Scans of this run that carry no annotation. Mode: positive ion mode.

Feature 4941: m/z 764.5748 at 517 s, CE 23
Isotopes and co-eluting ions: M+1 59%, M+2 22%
85.101 5
102.128 100
184.073 16
185.077 4
202.078 18
467.375 10
491.372 18
500.396 6
575.505 10
579.530 6
607.393 14
640.603 7
663.454 25
748.463 4

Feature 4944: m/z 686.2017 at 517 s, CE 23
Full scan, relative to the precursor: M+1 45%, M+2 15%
202.078 26
221.085 10
239.095 17
262.253 18
355.071 28
356.071 14
357.067 39
359.027 22
360.030 17
361.025 27
429.089 52
430.090 38
431.087 100
686.200 13

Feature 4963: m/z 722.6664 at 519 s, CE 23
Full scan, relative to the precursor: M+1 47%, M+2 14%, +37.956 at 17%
76.899 14
91.086 15
102.128 100
108.869 14
184.073 17
202.078 78
228.121 14
384.367 17
405.853 16
607.393 21
663.455 33

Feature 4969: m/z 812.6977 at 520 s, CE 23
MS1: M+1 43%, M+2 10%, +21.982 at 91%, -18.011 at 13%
184.073 100
202.078 2
207.998 4
264.269 15
265.272 10
615.627 7
632.634 3
633.637 17
795.689 15

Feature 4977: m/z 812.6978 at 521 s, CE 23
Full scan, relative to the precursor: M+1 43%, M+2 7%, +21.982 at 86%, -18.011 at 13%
184.073 100
185.077 3
629.549 2
634.640 3
673.613 3
796.693 3

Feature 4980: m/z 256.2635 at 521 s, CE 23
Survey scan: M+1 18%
202.078 1
256.263 100

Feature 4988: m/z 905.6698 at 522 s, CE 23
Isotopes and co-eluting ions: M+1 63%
654.615 5
778.608 50
779.613 4
837.682 100
838.687 9

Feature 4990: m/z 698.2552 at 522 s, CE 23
102.128 86
167.056 13
202.078 30
221.084 65
225.043 29
239.095 77
246.724 6
281.051 13
295.103 100
299.062 21
313.113 13
369.122 86
418.026 6
590.422 7

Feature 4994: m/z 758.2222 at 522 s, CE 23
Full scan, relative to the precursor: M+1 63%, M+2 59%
184.073 100
202.078 12
221.085 10
239.094 14
281.052 29
299.062 77
339.290 27
355.070 32
359.029 25
367.320 40
395.352 35
415.036 36
429.089 43
503.107 50

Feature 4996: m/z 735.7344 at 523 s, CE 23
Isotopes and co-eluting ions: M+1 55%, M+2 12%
98.017 4
149.085 4
184.073 100
185.077 21
202.078 19
424.929 4
486.816 5
616.610 5

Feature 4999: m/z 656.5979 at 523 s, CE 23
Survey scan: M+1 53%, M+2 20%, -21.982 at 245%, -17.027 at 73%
202.078 2
263.256 1
656.594 100

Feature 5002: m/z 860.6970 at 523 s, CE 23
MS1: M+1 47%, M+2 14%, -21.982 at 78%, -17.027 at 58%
184.073 1
202.078 1
207.998 1
675.623 1
773.507 1
860.694 100

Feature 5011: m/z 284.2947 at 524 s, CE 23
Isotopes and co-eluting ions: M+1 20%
202.077 1
284.294 100

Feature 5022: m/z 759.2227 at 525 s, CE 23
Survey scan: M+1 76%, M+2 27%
184.073 100
281.051 10
299.062 34
300.062 18
355.070 14
356.071 14
359.028 11
360.029 11
415.037 9
416.037 11
429.090 12
430.089 18
503.107 12
504.108 19

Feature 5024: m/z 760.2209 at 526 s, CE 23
184.073 100
202.077 2
299.061 4
301.059 3
417.036 2
431.087 2
505.106 3

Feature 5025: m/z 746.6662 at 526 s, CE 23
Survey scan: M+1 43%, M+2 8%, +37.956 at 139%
102.128 5
103.954 3
184.073 100
199.864 2
202.078 10
313.275 3
498.579 2
605.550 22
611.111 2
703.465 3

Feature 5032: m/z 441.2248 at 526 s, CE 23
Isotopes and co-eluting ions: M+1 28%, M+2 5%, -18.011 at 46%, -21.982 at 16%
133.085 1
202.078 4
244.219 1
441.224 100

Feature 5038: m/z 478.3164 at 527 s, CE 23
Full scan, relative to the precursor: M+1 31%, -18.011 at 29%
57.996 20
86.060 27
202.077 100
243.177 18
293.268 15

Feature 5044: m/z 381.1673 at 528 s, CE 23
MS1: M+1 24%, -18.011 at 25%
66.059 1
68.100 1
129.159 1
202.078 7
381.167 100

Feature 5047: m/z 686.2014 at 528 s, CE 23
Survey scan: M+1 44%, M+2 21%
202.077 26
239.095 15
355.069 34
356.071 19
357.067 36
359.028 24
360.029 19
361.026 28
429.089 47
430.089 48
431.087 100
667.641 61
668.645 20
686.201 22

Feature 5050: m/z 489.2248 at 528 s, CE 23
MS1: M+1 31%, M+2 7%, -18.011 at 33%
60.974 1
61.051 1
115.063 2
165.009 2
202.078 6
433.251 3
489.225 100

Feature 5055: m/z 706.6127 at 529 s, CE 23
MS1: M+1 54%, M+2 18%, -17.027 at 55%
124.134 6
184.073 100
202.078 25
203.085 6
269.789 7
664.154 5

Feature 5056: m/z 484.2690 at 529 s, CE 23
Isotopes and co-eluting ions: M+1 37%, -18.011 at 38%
63.058 8
89.060 8
136.869 8
177.112 9
180.051 8
202.078 35
204.116 8
209.117 7
399.177 10
467.359 15
484.275 100

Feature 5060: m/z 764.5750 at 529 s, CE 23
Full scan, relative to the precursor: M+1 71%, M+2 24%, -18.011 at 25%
85.101 3
102.128 100
184.073 4
202.077 11
352.001 2
467.372 3
491.373 3
500.395 3
551.329 2
578.527 2
579.528 5
607.392 14
626.617 2
663.454 23

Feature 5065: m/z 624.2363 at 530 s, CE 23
75.874 25
97.870 25
202.078 100
204.958 24
237.140 23
262.253 82
264.268 81
265.271 42
275.896 24
295.104 38
307.925 22
605.604 43

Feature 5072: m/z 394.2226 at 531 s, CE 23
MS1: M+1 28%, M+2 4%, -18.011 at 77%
143.943 27
162.098 25
202.078 100
224.928 26
240.168 24

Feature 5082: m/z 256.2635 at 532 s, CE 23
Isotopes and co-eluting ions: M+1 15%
256.263 100

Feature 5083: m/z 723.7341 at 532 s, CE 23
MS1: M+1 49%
93.936 15
133.087 16
180.028 17
202.078 100
203.082 21
345.891 14
379.993 18
385.099 15
405.496 17
506.054 16
604.603 52
664.457 24

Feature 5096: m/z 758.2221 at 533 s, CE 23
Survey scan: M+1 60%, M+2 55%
149.045 12
167.055 9
184.073 100
202.077 14
221.084 15
239.095 17
281.051 39
295.104 9
299.062 97
355.070 38
359.029 36
415.037 42
429.088 55
503.107 57

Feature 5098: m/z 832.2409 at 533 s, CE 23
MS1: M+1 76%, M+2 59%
149.045 4
184.073 10
221.084 13
225.043 4
239.095 17
281.051 11
295.103 6
299.062 31
355.070 100
359.029 9
415.036 14
429.089 13
489.055 4
503.108 8

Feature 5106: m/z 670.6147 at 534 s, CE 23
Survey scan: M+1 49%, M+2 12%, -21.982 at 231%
670.610 100

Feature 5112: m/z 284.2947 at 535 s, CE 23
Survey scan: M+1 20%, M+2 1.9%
202.078 1
284.295 100

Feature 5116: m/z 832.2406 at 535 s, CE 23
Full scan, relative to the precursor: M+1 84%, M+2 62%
184.073 28
221.085 23
239.095 27
299.062 31
300.062 24
301.060 20
355.070 100
356.070 85
357.068 96
358.068 50
431.087 24
747.491 74
748.494 42
776.594 75

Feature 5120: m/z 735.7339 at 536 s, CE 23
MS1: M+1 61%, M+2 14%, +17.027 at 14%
88.112 20
105.891 6
184.073 100
185.078 7
202.077 40
203.081 7
264.268 14
328.918 6
360.116 6
410.134 6
550.492 7
630.620 18

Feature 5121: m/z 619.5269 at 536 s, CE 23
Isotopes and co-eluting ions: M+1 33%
202.078 1
619.530 100

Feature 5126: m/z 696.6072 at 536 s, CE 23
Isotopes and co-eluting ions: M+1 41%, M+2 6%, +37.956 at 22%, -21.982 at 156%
202.077 1
696.607 100

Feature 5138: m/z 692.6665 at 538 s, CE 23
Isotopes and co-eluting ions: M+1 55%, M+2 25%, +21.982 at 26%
106.919 16
184.074 43
202.078 82
264.269 100
326.286 19
357.074 17
418.771 17
630.619 65
674.625 25

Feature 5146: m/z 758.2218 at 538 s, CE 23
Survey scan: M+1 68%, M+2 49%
184.073 100
281.051 18
282.052 12
299.062 44
300.063 23
355.070 16
356.071 13
359.028 13
360.029 13
416.038 16
429.090 19
430.090 24
503.106 13
504.108 30

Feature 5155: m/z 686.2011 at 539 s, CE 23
202.078 16
221.084 13
225.043 9
239.094 22
355.070 41
356.072 27
357.067 42
359.029 17
360.029 14
361.026 26
429.088 46
430.089 38
431.087 100
686.199 21

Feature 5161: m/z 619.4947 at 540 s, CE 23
202.078 100

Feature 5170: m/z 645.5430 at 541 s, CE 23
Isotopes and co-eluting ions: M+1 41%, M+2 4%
202.078 2
645.542 100

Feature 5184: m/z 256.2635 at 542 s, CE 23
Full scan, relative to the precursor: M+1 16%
202.078 1
256.263 100

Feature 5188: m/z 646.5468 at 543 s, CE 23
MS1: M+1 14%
202.078 2
229.038 1
348.064 1
646.546 100

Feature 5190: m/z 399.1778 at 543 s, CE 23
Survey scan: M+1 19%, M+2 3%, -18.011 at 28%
116.107 2
134.117 2
202.078 2
380.351 1
381.356 1
399.177 100

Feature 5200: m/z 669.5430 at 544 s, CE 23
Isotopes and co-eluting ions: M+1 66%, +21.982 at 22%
202.077 5
282.278 2
283.283 3
300.290 2
369.300 2
425.364 2
453.394 2
481.425 5
508.446 1
509.456 5
633.637 3
650.642 7
651.647 37
669.542 100

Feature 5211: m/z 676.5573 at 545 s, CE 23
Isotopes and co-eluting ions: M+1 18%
202.078 3
214.760 1
265.271 1
269.733 1
440.465 1
545.186 1
570.359 1
591.456 1
658.633 2
676.557 100

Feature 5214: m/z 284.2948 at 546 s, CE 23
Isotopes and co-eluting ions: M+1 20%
202.078 1
284.294 100

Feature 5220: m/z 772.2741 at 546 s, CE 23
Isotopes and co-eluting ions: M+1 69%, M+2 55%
149.045 12
167.056 16
174.076 6
184.073 51
202.078 22
221.084 80
225.043 35
239.095 100
281.052 14
295.103 100
299.062 40
313.114 16
355.070 13
369.122 85

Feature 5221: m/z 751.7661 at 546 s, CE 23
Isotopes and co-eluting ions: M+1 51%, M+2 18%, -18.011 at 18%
88.112 72
129.891 24
202.077 100
440.216 22
512.310 20
515.950 21
622.208 22
632.633 26

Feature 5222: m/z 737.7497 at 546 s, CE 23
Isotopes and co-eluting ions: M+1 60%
94.894 22
102.133 22
202.078 100
235.952 23
493.517 22
587.895 23
618.619 34

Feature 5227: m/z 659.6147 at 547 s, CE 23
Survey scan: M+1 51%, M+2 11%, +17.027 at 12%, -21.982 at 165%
75.048 1
129.155 1
175.214 1
202.078 5
202.788 1
206.069 1
543.625 1
624.638 1
659.614 100

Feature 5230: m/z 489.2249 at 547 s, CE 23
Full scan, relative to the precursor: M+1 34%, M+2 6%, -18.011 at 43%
71.069 2
103.130 1
124.085 1
202.078 8
285.822 2
350.415 1
377.188 2
400.983 2
410.730 1
433.251 3
489.225 100

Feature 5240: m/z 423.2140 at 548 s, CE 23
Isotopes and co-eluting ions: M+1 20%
81.984 2
89.060 3
110.109 2
202.077 12
205.185 2
277.183 1
369.742 2
423.214 100

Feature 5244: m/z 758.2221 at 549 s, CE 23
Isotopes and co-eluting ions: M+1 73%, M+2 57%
167.056 12
184.073 69
202.078 11
221.084 18
225.044 9
239.095 18
281.051 29
299.062 100
341.018 12
355.070 40
359.028 33
415.036 40
429.089 58
503.108 52

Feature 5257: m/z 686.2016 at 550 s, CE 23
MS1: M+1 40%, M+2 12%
202.077 28
221.084 12
239.094 13
301.059 9
355.069 30
356.071 16
357.068 42
359.027 23
360.029 13
361.026 29
429.088 41
430.089 36
431.086 100
686.203 18

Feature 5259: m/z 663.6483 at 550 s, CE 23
202.077 7
264.268 3
265.272 4
380.352 6
381.355 7
495.265 25
496.267 2
551.328 90
552.332 13
607.390 100
608.394 20
645.638 3

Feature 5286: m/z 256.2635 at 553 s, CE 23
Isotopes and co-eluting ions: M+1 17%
202.078 1
256.263 100

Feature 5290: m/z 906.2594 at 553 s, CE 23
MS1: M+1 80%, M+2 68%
202.078 19
221.084 26
225.044 15
239.094 27
281.051 18
299.062 33
300.063 13
341.019 14
355.070 98
356.070 59
359.028 32
360.029 18
429.089 100
430.089 92

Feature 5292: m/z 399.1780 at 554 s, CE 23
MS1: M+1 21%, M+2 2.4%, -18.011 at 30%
116.107 1
134.117 2
155.142 1
202.077 2
380.352 1
381.355 1
399.177 100

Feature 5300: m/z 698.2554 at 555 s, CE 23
97.124 10
102.128 100
181.196 9
202.078 50
221.084 34
233.259 10
239.095 45
295.103 45
299.062 14
331.191 11
369.122 42
532.842 14

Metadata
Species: Homo sapiens
Instrument: Thermo Orbitrap Exploris 240
Sample: material: cultured fibroblast cells; time: 24 hours post infection; treatment: HCMV infection (TB40/E-GFP); strain: HFF-hTERT fibroblasts; chromatography: Reversed phase; Phenomenex Kinetex C18 (100 x 2.1mm,2.6um)
Data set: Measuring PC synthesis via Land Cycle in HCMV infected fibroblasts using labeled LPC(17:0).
